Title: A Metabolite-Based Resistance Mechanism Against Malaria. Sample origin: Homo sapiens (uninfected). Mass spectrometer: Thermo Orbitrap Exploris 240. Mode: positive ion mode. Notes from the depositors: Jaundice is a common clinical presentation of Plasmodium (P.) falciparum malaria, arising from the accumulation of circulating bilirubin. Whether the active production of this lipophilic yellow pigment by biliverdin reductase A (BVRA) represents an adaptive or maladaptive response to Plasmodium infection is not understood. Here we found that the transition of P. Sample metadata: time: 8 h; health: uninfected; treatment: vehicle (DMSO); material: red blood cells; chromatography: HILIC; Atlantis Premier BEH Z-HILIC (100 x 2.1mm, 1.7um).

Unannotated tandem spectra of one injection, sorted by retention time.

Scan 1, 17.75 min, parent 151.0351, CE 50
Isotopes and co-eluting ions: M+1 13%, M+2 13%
(128.0192, 73)|(110.0085, 43)|(101.0695, 39)|(100.9176, 37)|(80.8856, 37)|
(60.0447, 35)|(45.0335, 100)

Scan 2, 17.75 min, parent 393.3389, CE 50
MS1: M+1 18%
(322.2533, 100)|(179.7196, 23)|(133.9040, 24)|(85.3629, 27)|(83.6085, 23)|
(78.1830, 23)|(65.5036, 24)|(59.0932, 25)|(51.9923, 28)

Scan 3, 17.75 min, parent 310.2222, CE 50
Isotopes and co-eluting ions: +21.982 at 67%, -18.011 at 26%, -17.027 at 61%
(156.4473, 98)|(91.6975, 100)

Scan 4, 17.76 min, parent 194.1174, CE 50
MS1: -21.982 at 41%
(194.1171, 76)|(135.0443, 100)|(107.0490, 23)|(58.0651, 44)

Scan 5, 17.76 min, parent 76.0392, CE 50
(42.5296, 100)

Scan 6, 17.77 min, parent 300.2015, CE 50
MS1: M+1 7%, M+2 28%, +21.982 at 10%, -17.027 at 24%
(207.2253, 75)|(142.5356, 71)|(101.5657, 82)|(89.0599, 100)|(84.4918, 70)

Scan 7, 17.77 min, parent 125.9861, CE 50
(85.5480, 100)|(83.3089, 86)|(80.0346, 82)|(70.3703, 97)|(56.1492, 74)|
(46.6646, 79)|(42.5446, 84)|(41.1828, 71)|(40.8920, 74)

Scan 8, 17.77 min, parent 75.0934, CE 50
(63.2830, 19)|(57.7893, 19)|(48.7085, 18)|(47.0684, 95)|(46.0651, 100)

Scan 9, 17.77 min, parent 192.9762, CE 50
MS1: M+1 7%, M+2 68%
(176.6599, 81)|(118.8332, 80)|(107.9602, 100)|(96.7565, 84)|(95.8670, 77)|
(82.4597, 73)|(76.6098, 75)

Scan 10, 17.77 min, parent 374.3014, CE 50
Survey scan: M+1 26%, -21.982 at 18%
(204.5180, 100)|(125.8228, 91)|(55.2833, 97)

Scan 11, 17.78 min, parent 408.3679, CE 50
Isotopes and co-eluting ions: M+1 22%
(145.9220, 72)|(145.8585, 100)|(92.1288, 81)|(77.9766, 68)|(57.0270, 68)

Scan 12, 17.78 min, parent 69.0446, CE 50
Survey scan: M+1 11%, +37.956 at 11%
(69.0447, 100)|(66.0400, 12)|(60.7383, 13)|(53.1005, 15)|(48.2172, 14)|
(41.5189, 12)

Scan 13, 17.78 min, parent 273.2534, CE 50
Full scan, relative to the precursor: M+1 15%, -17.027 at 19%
(180.0817, 100)|(167.0722, 79)|(129.0619, 59)|(69.0819, 61)|(60.0213, 65)

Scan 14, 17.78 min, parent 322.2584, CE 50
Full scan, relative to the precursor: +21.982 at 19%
(96.1537, 79)|(74.7457, 90)|(63.3372, 100)|(62.2469, 87)

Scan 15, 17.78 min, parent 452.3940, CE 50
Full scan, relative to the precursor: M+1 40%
(406.0478, 66)|(278.2683, 70)|(123.9420, 50)|(89.0596, 100)

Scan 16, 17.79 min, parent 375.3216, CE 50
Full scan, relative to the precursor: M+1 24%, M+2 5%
(220.2265, 96)|(182.4168, 89)|(167.6304, 85)|(145.2937, 90)|(120.5356, 100)|
(92.6986, 88)|(88.1657, 82)|(51.4672, 90)

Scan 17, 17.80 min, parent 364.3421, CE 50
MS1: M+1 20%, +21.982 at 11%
(260.4630, 78)|(233.4906, 100)|(194.4286, 79)|(131.4003, 84)|(129.5069, 76)|
(63.0729, 95)

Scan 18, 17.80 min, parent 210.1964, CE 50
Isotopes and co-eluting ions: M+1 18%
(56.9853, 100)|(54.1954, 96)

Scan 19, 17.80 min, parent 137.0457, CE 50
(137.0460, 100)|(46.7269, 16)

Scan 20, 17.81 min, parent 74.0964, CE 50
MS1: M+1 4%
(74.0964, 100)|(46.0651, 10)

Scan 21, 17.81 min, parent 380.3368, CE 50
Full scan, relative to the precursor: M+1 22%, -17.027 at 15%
(302.8671, 77)|(181.1365, 81)|(164.1984, 87)|(80.8878, 100)|(73.9699, 87)|
(58.0234, 71)|(55.9087, 80)

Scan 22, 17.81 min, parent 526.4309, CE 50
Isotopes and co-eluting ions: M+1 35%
(449.9810, 100)|(314.5689, 94)|(74.4859, 83)|(67.8874, 93)

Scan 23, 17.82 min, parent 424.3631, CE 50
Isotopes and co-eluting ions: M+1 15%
(159.2088, 100)|(127.9797, 99)|(109.9361, 97)|(51.0474, 100)

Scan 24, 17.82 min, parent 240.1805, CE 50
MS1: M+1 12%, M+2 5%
(199.9703, 100)|(109.8452, 88)|(52.5874, 92)

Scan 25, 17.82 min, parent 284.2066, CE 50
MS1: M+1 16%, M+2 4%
(103.8175, 91)|(70.5926, 100)

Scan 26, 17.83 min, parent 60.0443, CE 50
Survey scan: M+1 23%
(60.0443, 100)|(43.0178, 35)|(42.0338, 1)

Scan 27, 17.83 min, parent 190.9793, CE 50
(164.1309, 92)|(61.9684, 93)|(53.9656, 88)|(45.0519, 100)

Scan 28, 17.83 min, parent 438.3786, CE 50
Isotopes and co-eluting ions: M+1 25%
(309.5363, 93)|(237.6767, 100)|(226.2120, 95)|(168.3332, 88)|(124.6958, 94)|
(109.0955, 89)|(69.1529, 93)|(66.8002, 99)|(57.1034, 95)|(51.8701, 95)

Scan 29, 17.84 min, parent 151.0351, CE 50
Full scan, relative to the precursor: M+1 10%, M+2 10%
(151.0350, 61)|(82.0139, 72)|(61.0878, 60)|(45.0336, 100)

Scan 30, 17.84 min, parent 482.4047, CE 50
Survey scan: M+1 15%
(387.8933, 81)|(203.1258, 88)|(100.1073, 76)|(89.0596, 100)

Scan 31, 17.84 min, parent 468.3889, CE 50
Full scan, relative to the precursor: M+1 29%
(362.1286, 78)|(287.0875, 75)|(226.9964, 86)|(89.0599, 100)|(86.9123, 78)

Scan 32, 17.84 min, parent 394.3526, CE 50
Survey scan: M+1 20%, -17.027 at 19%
(92.9950, 91)|(89.1173, 83)|(76.5641, 100)

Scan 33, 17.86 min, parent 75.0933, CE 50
(47.0683, 100)|(46.0650, 88)|(44.4853, 23)

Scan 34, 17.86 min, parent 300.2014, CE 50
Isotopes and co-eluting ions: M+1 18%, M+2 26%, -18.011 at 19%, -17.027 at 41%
(287.9457, 99)|(285.2359, 93)|(232.9751, 96)|(230.7902, 100)|(197.1042, 95)|
(196.8500, 92)|(194.0906, 95)|(131.1638, 93)|(110.1171, 93)|(58.0026, 95)

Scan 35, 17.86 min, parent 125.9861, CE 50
(105.4011, 98)|(93.2344, 100)|(86.8307, 99)|(52.4558, 95)

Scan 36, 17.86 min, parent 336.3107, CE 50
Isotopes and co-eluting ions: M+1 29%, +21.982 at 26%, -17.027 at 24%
(156.8643, 92)|(154.6435, 90)|(102.4102, 100)|(80.9176, 91)|(70.5443, 78)|
(58.7260, 96)

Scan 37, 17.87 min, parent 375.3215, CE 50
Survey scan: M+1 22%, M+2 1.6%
(181.2654, 92)|(157.2399, 84)|(122.6012, 93)|(103.5728, 94)|(95.4451, 91)|
(89.4768, 91)|(83.7848, 100)|(79.0706, 84)|(78.7535, 98)|(73.9374, 98)

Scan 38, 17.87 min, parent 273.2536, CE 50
(178.6492, 95)|(167.0741, 97)|(155.3493, 88)|(139.3503, 84)|(118.2494, 89)|
(103.6946, 88)|(99.4540, 85)|(57.6728, 100)

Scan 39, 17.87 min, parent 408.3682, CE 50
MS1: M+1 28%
(159.9485, 90)|(111.0429, 87)|(68.0839, 80)|(61.9357, 100)

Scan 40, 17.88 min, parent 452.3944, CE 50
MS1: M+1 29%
(143.6490, 73)|(94.4503, 100)|(61.1508, 84)|(53.7631, 67)

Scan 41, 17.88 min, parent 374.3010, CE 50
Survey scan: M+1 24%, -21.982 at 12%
(164.8777, 88)|(94.4605, 83)|(74.4859, 90)|(65.8076, 92)|(63.4860, 100)|
(55.5472, 94)|(55.4851, 94)

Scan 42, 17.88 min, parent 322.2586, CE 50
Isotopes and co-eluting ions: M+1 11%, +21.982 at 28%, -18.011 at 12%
(279.0971, 86)|(114.8921, 75)|(104.6630, 84)|(103.9763, 71)|(94.4697, 85)|
(94.3319, 73)|(84.8632, 76)|(75.8375, 100)

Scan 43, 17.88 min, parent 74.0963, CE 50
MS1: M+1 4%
(74.0964, 100)|(46.0651, 11)

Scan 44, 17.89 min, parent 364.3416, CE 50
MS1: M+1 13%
(358.1092, 87)|(352.3494, 93)|(221.2621, 86)|(184.1658, 100)|(71.0933, 97)

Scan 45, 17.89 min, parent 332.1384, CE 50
(240.2684, 24)|(91.0541, 100)|(58.0650, 40)

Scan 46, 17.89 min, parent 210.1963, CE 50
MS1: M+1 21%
(200.0512, 100)|(108.7450, 99)

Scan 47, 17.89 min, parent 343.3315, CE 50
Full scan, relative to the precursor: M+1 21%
(146.1175, 100)|(79.8565, 94)|(52.2355, 90)

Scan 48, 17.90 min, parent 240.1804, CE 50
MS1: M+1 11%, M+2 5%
(203.9022, 85)|(197.5240, 100)|(184.9259, 83)|(147.4417, 90)|(55.7873, 76)|
(53.2981, 83)

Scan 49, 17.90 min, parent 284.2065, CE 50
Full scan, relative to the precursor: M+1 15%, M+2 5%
(155.1357, 100)|(112.8488, 100)|(89.0599, 96)|(69.9488, 82)

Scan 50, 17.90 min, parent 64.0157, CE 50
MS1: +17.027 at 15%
(56.3679, 97)|(44.8321, 100)

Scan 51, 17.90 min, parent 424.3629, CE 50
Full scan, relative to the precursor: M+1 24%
(122.0880, 91)|(84.9051, 100)|(84.0434, 84)|(70.9003, 98)

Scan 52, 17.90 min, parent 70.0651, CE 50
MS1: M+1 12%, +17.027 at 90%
(70.0651, 100)

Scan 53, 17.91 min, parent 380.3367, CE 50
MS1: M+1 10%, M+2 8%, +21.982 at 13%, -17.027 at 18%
(354.2599, 92)|(283.9317, 81)|(225.5763, 90)|(214.7302, 85)|(154.6891, 89)|
(98.8793, 100)

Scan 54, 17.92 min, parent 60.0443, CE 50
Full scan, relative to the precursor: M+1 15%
(60.0443, 100)|(45.6225, 1)|(43.0178, 36)|(42.0337, 2)

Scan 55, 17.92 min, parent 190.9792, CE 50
(135.7945, 81)|(82.8392, 85)|(82.3502, 75)|(52.7815, 79)|(49.1781, 77)|
(43.9134, 100)

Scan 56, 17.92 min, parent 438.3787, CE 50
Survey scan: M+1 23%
(304.5443, 74)|(138.8562, 82)|(128.5221, 100)|(127.7714, 81)|(74.1559, 74)|
(66.8586, 80)

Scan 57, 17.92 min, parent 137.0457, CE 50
(137.0459, 100)|(130.9588, 13)|(85.2549, 13)|(52.6227, 13)|(50.1422, 13)|
(48.0996, 14)|(43.1569, 14)

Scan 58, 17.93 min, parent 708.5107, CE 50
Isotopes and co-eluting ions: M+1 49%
(607.3846, 55)|(551.3336, 80)|(495.2638, 100)|(439.2038, 80)|(383.1407, 74)|
(327.0789, 94)|(251.0466, 18)|(149.0101, 11)|(83.0959, 11)|(79.8752, 11)

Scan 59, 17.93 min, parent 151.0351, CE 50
(111.5120, 32)|(92.5827, 47)|(91.1278, 37)|(80.7328, 42)|(78.5174, 36)|
(45.0335, 100)

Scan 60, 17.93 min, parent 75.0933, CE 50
(47.6247, 23)|(47.0683, 100)|(46.0650, 80)|(40.1084, 26)

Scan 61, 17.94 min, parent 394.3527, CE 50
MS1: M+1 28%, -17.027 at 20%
(148.5246, 86)|(84.0005, 100)|(72.0099, 81)|(67.8720, 82)|(52.6375, 87)

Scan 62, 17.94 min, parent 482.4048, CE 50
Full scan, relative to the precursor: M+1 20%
(196.4975, 98)|(111.5320, 75)|(100.3279, 88)|(91.7195, 79)|(89.0594, 100)|
(72.4238, 83)|(56.9944, 82)|(52.4045, 73)

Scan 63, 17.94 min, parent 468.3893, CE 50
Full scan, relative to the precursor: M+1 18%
(330.1821, 93)|(119.8629, 80)|(111.2258, 74)|(89.0600, 91)|(87.6465, 100)

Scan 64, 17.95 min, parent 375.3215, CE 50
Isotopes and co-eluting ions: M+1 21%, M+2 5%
(305.0704, 98)|(284.4546, 100)|(167.5596, 99)|(134.1763, 91)|(119.7592, 95)|
(73.2967, 92)|(52.6022, 86)|(51.6191, 88)

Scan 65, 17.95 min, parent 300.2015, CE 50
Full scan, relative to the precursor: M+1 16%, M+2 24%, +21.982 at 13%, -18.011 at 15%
(251.3939, 73)|(198.4109, 68)|(143.5334, 66)|(141.2263, 66)|(97.5080, 81)|
(89.0597, 100)|(79.7157, 86)|(54.2579, 71)

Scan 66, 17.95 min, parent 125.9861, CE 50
(108.0447, 100)|(74.5198, 56)|(58.8650, 56)|(55.3035, 57)

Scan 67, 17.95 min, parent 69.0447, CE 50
(69.0447, 100)|(42.3592, 14)|(40.2483, 15)

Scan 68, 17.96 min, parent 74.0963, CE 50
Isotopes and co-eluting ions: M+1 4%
(74.0964, 100)|(46.0651, 11)

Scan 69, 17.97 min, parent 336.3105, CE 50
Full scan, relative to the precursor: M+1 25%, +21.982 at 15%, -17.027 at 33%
(170.5226, 100)|(141.8035, 94)|(137.8060, 97)

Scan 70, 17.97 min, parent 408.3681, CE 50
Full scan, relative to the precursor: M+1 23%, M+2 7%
(373.2574, 96)|(225.5946, 94)|(225.4039, 96)|(200.6017, 92)|(121.4993, 92)|
(115.8330, 100)|(84.2685, 99)|(58.0416, 100)|(54.8292, 97)

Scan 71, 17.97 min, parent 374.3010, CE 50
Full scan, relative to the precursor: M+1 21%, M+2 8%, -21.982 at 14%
(368.2042, 96)|(358.2388, 93)|(356.9990, 96)|(238.2239, 96)|(232.7874, 91)|
(227.9241, 100)|(226.0981, 95)|(176.9756, 87)|(110.0327, 92)|(103.0804, 88)

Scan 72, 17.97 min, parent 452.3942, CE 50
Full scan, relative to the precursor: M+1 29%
(388.2778, 70)|(130.0065, 70)|(95.8292, 77)|(89.0595, 100)

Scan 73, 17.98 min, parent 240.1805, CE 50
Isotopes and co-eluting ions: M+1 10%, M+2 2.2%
(211.7039, 100)|(81.5061, 93)|(73.9997, 93)

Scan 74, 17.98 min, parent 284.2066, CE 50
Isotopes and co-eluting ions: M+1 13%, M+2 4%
(269.1634, 100)|(218.4864, 83)|(121.9325, 92)|(97.8586, 99)|(91.3027, 94)|
(80.7712, 80)|(69.4258, 81)

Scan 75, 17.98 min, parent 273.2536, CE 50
(242.2994, 70)|(209.2479, 66)|(187.1676, 65)|(180.0809, 100)

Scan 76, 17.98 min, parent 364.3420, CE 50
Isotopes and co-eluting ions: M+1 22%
(335.7544, 75)|(330.2833, 85)|(193.9428, 89)|(182.0788, 84)|(77.9770, 100)

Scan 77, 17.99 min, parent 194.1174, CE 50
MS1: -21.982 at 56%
(194.1166, 57)|(135.0440, 100)|(107.0495, 20)|(58.0652, 32)

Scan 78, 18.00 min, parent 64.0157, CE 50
(60.6339, 90)|(57.7634, 83)|(54.5517, 82)|(53.1083, 97)|(52.7148, 85)|
(48.4995, 84)|(45.8889, 85)|(45.8686, 100)|(44.1122, 89)|(41.2917, 86)

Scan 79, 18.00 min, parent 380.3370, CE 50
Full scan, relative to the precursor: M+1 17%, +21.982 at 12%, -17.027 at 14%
(289.2290, 100)|(134.3870, 73)|(84.2629, 76)|(68.2255, 88)

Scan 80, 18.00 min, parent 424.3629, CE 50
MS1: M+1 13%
(308.2399, 85)|(139.1219, 100)|(100.0132, 76)|(76.8203, 84)|(74.2725, 83)|
(62.2667, 88)

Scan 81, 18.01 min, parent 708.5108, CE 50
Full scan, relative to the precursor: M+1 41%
(622.7343, 16)|(607.3899, 48)|(551.3259, 100)|(521.2772, 15)|(495.2646, 92)|
(439.2046, 53)|(390.1130, 16)|(383.1378, 71)|(327.0774, 100)|(214.7894, 14)

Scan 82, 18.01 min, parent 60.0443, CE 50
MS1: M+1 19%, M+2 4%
(60.0443, 100)|(43.0178, 33)|(42.0337, 2)

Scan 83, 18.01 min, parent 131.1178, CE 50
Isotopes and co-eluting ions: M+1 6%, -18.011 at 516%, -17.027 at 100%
(131.1178, 100)|(88.0756, 19)

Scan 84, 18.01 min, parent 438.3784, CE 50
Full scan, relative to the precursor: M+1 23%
(163.9509, 75)|(124.7210, 87)|(119.9067, 100)|(113.5245, 83)|(98.6056, 77)|
(62.2962, 83)

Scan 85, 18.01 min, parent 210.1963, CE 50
(202.5502, 92)|(134.6134, 98)|(113.4013, 100)|(87.2079, 97)|(58.0686, 90)|
(56.3076, 89)

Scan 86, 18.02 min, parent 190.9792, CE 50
(149.6042, 100)|(113.1197, 91)|(50.3915, 86)|(44.9200, 99)|(44.8680, 96)

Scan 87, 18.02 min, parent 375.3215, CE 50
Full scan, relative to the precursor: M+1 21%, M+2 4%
(138.1258, 96)|(105.0848, 93)|(103.0247, 81)|(64.9419, 100)

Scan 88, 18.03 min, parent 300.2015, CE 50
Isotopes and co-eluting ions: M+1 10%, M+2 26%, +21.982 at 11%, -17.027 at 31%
(262.6617, 77)|(238.1738, 96)|(224.3433, 74)|(147.2649, 83)|(128.2386, 73)|
(90.2452, 100)|(77.6906, 73)|(75.9919, 75)|(61.3251, 83)

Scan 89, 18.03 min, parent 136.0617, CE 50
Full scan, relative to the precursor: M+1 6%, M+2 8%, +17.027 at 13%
(136.0617, 100)|(119.9248, 9)

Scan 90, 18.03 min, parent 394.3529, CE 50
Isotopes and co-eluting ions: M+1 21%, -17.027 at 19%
(323.2554, 100)|(287.7381, 95)|(279.7846, 85)|(118.8924, 84)|(95.0916, 88)|
(56.0568, 81)

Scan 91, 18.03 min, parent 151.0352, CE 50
(79.9299, 41)|(72.0370, 60)|(68.9824, 52)|(45.0333, 100)

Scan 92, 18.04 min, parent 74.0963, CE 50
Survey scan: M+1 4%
(74.0964, 100)|(46.0651, 10)

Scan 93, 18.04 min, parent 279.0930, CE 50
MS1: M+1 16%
(279.0948, 100)|(246.4400, 61)|(167.5392, 55)|(58.9751, 50)|(51.9879, 57)|
(50.6398, 54)

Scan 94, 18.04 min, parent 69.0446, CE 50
(69.0448, 100)|(53.5912, 18)

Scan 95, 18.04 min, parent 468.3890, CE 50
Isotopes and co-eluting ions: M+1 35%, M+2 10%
(208.2871, 100)|(206.3536, 93)|(101.0786, 86)|(96.9520, 88)|(77.4291, 79)|
(66.5159, 85)|(56.4295, 84)|(54.0289, 89)

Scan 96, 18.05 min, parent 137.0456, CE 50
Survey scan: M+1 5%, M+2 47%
(137.0457, 100)|(128.6046, 16)|(77.5457, 18)|(45.2606, 17)

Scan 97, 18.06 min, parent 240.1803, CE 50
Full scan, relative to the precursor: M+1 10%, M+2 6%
(195.8038, 92)|(121.3182, 93)|(114.3134, 85)|(97.5805, 94)|(94.5350, 91)|
(91.1733, 96)|(72.9621, 100)|(54.2121, 84)

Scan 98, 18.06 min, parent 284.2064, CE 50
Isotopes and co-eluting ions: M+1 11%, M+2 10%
(88.2072, 100)|(60.0837, 84)|(51.7768, 90)

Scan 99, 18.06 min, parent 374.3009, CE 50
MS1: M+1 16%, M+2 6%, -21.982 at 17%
(276.2787, 89)|(93.4787, 100)|(91.2702, 88)|(77.2170, 92)|(72.6738, 83)|
(63.3949, 82)

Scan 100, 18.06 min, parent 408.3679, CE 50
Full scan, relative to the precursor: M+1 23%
(92.8882, 100)|(89.4744, 94)|(76.4240, 98)
